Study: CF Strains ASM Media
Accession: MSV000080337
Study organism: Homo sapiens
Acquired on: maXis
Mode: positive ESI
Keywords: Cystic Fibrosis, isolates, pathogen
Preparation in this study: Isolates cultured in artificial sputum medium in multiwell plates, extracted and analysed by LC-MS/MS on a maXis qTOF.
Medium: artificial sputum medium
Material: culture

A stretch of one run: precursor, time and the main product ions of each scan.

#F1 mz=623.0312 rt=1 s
strong (>30%): 623.0315 540.0051
medium (5-30%): 477.9882 558.0167 415.9690 393.9705 413.9730 455.9840 475.9923 541.0132

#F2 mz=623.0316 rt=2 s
strong (>30%): 623.0324 540.0062 477.9896 558.0168
medium (5-30%): 455.9860 541.0062 393.9699 475.9939 415.9714 289.9436

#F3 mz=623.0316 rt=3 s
strong (>30%): 540.0066 623.0311 558.0161 477.9878
medium (5-30%): 415.9727 475.9914 413.9751 541.0101 455.9893 393.9687

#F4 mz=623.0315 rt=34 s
strong (>30%): 623.0302 540.0043 477.9881 393.9689 558.0187
medium (5-30%): 455.9885 475.9935 413.9760 415.9708 541.0048

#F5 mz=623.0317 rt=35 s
strong (>30%): 540.0073 623.0302 477.9908 558.0169 475.9944 393.9672
medium (5-30%): 413.9764 455.9863 415.9734 541.0118

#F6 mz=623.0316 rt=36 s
strong (>30%): 623.0308 540.0046
medium (5-30%): 477.9881 455.9887 413.9772 558.0198 415.9716 393.9734 475.9888 541.0096

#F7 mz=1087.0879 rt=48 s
strong (>30%): 922.0137
medium (5-30%): 166.0869 923.0142 120.0809 226.0217 167.0877 170.0960 204.0525

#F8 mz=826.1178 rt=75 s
strong (>30%): 622.0294 188.0710 205.0996 623.0298
medium (5-30%): 621.4320 98.0951 482.1283 322.1754 822.0283 318.1245

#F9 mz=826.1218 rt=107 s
strong (>30%): 622.0287
medium (5-30%): 205.0979 623.0223 188.0712 448.8232 624.0314 809.8318 356.9897 495.8161 159.0907

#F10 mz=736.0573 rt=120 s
strong (>30%): 644.0102
medium (5-30%): 645.0043 492.7228 646.0236 362.1842 510.9980 115.0416 486.0562 140.0692 144.0804

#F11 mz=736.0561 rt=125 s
strong (>30%): 644.0108
medium (5-30%): 115.0365 115.0508 534.7881 532.9692 623.0393 420.8106 570.9034 622.0381 648.5760

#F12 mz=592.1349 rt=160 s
strong (>30%): 136.0607 152.0566 216.0868
medium (5-30%): 112.0492 332.0785 492.0660 134.9851 510.0683 493.0847 112.0682

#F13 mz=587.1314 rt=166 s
strong (>30%): 136.0598 161.0601 152.0559
medium (5-30%): 112.0501 216.0887 192.0740 305.0503 542.7659 143.1206 217.0961

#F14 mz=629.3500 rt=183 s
strong (>30%): 197.1289 169.1324 530.2844 244.1281 629.3541 296.1991 365.2153 627.3626
medium (5-30%): 171.0746 297.1947

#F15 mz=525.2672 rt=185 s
strong (>30%): 244.1284
medium (5-30%): 272.1595 227.1044 272.1820 343.1695 226.1185 245.1273 525.2717 359.1978 171.0834

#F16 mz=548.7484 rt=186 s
strong (>30%): 229.1555
medium (5-30%): 241.0835 244.1298 369.1936 547.2453 369.1410 189.0936 428.1000 244.0937 190.0864

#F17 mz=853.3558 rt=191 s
strong (>30%): 407.1935 853.3591 408.1937
medium (5-30%): 217.0825 155.0816 389.1779 643.3343 644.0142 407.2570 286.1405

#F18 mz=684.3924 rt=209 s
strong (>30%): 230.1128 356.2224 243.1338
medium (5-30%): 455.2853 357.2191 244.1340 214.0970 216.1408 231.1170 453.2686

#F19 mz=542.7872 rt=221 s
strong (>30%): 136.0752 120.0799 215.1407 129.1027 143.0801 110.0717
medium (5-30%): 260.1607 155.1218 147.0792 331.1758

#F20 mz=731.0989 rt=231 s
strong (>30%): 377.0447 355.0699
medium (5-30%): 337.1500 302.1388 297.0864 623.7296 331.2014 101.0587 193.0788 264.1357

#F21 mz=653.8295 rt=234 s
strong (>30%): 245.1850
medium (5-30%): 531.2435 246.1881 199.1105 509.3143 449.2345 359.0887 408.1277 573.2852 166.0887

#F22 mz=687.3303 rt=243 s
strong (>30%): 229.1528 440.2506
medium (5-30%): 230.1557 441.2455 217.0773 563.7162 187.1041 554.3538 216.0943 395.2597

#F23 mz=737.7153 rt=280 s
strong (>30%): 644.0108
medium (5-30%): 645.0122 521.1907 115.0380 138.0557 328.1623 552.4369 586.9837 446.2460 554.9440

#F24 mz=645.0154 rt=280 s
strong (>30%): 337.0879 352.9118 385.2035 367.1154 593.7795 185.1570 215.1487 565.9984 366.3084 459.2307

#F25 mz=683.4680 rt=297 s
strong (>30%): 353.2290
medium (5-30%): 354.2341 355.2346 345.1793 622.0377 300.9612 387.1972
weak (<5%): 133.0658 351.2123 332.7657

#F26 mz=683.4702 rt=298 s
strong (>30%): 353.2301 354.2329
medium (5-30%): 352.2471 188.9739 355.2472 177.1284 264.0934 214.1147 673.3611 123.0816

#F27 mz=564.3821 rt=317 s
strong (>30%): 564.3789 435.2364 202.9915 129.0538 251.1279 371.2435 127.0921 198.0822 211.0972 269.8910

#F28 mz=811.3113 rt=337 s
strong (>30%): 425.1358
medium (5-30%): 426.1399 427.1331 409.1591
weak (<5%): 180.1892 115.0315 434.1219

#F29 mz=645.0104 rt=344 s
strong (>30%): 318.2984 645.0074 109.0625 460.8674 567.2990 469.1784 643.0541 329.1782 433.3063 406.2944

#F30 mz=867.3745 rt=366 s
strong (>30%): 453.1667
medium (5-30%): 454.1703 455.1704 437.1899
weak (<5%): 456.1628 438.1989
